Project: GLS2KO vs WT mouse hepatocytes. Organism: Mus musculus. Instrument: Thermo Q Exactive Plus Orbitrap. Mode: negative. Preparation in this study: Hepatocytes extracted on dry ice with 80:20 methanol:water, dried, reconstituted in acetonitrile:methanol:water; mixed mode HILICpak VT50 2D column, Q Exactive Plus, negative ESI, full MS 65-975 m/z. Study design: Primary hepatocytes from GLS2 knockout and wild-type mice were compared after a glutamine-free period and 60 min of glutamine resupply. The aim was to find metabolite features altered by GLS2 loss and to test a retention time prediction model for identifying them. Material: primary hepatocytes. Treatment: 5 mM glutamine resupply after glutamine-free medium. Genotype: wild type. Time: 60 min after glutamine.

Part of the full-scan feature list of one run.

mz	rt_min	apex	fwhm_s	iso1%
357.8396	6.50	8.4e4	2	-
704.7581	6.50	8.1e4	3	-
646.7983	6.50	8.1e4	3	-
215.1040	6.50	8.0e4	2	-
702.7616	6.50	7.4e4	3	-
299.8804	6.50	7.3e4	7	-
238.0914	6.50	7.0e4	7	-
236.7182	6.50	6.8e4	3	-
355.8425	6.50	6.8e4	2	-
186.0773	6.50	6.7e4	5	-
762.7172	6.50	6.7e4	3	-
241.9218	6.50	6.2e4	7	-
719.6150	6.50	6.0e4	6	-
532.8752	6.50	5.8e4	2	-
590.8351	6.50	5.8e4	5	-
720.6130	6.50	5.8e4	2	-
584.8442	6.50	5.5e4	5	-
237.4642	6.50	5.5e4	3	-
648.7945	6.50	5.4e4	3	-
384.0884	6.50	5.3e4	5	-
822.6744	6.50	5.1e4	4	-
820.6757	6.50	5.0e4	3	-
764.7158	6.50	5.0e4	2	-
282.7778	6.50	4.9e4	6	-
127.6027	6.50	4.9e4	10	-
232.8973	6.50	4.9e4	6	-
359.8365	6.50	4.8e4	4	-
134.8662	6.50	4.8e4	2	-
642.8055	6.50	4.7e4	2	-
691.6347	6.50	4.7e4	2	-
750.5944	6.50	4.5e4	6	-
415.7980	6.50	4.4e4	3	-
79.9566	6.50	4.3e4	4	-
475.1907	6.52	1.4e5	3	-
362.1068	6.52	7.8e4	3	-
126.9247	6.52	5.9e4	3	-
690.6356	6.52	5.7e4	4	-
104.9610	6.53	4.8e4	8	-
214.8366	6.56	2.8e5	22	-
156.8778	6.56	1.4e5	22	-
108.9020	6.56	1.1e5	15	-
110.8991	6.56	8.3e4	9	-
74.0248	6.56	8.0e4	9	-
126.8850	6.56	7.1e4	8	-
93.3645	6.56	5.9e4	5	-
92.4945	6.56	5.8e4	21	-
286.7722	6.56	5.0e4	7	-
498.6386	6.58	1.9e5	27	-
274.7920	6.58	1.8e5	27	-
790.4331	6.58	8.6e4	23	-
284.7750	6.58	7.4e4	21	-
823.4070	6.58	6.5e4	4	-
763.4519	6.58	5.0e4	21	-
684.5005	6.58	4.9e4	7	-
126.9243	6.59	4.8e4	4	-
92.9151	6.61	5.6e4	8	-
92.9400	6.61	4.4e4	4	-
127.0518	6.62	2.2e5	4	-
93.0200	6.62	1.9e5	4	-
95.0201	6.62	1.3e5	4	-
92.9572	6.62	5.1e4	12	-
737.4662	6.66	9.4e4	25	-
764.4514	6.66	9.0e4	12	-
593.5654	6.66	7.5e4	7	-
824.4052	6.66	7.5e4	22	-
126.8850	6.66	6.9e4	8	-
912.3419	6.66	5.3e4	22	-
92.9155	6.66	5.2e4	7	-
676.5129	6.68	2.9e5	27	52
440.6804	6.68	2.8e5	23	-
616.5557	6.68	2.0e5	27	47
792.4306	6.68	1.9e5	25	-
390.7099	6.68	1.6e5	27	-
590.5703	6.68	1.5e5	15	-
332.7510	6.68	1.5e5	26	-
679.5087	6.68	1.1e5	24	-
144.0352	6.68	1.1e5	27	-
854.3850	6.68	9.3e4	25	-
707.4889	6.68	8.3e4	7	-
646.5334	6.68	8.0e4	19	-
190.0586	6.68	7.7e4	23	-
766.4478	6.68	6.6e4	21	-
823.4064	6.68	6.6e4	8	-
910.3447	6.68	6.0e4	19	-
826.4023	6.68	5.4e4	9	-
92.8991	6.68	4.7e4	6	-
92.8365	6.69	3.0e5	7	-
82.9720	6.69	2.7e5	22	-
94.8305	6.69	2.0e5	7	-
102.8500	6.69	7.6e4	10	-
795.4264	6.69	7.5e4	21	-
508.6239	6.69	7.2e4	27	-
92.9402	6.69	5.1e4	4	-
197.8080	6.71	6.2e4	6	-
652.5240	6.71	4.9e4	12	63
587.5745	6.71	4.6e4	6	-
739.4631	6.71	4.5e4	15	-
645.5348	6.71	4.3e4	7	-
736.4674	6.72	2.2e5	27	-
734.4705	6.72	1.7e5	28	-
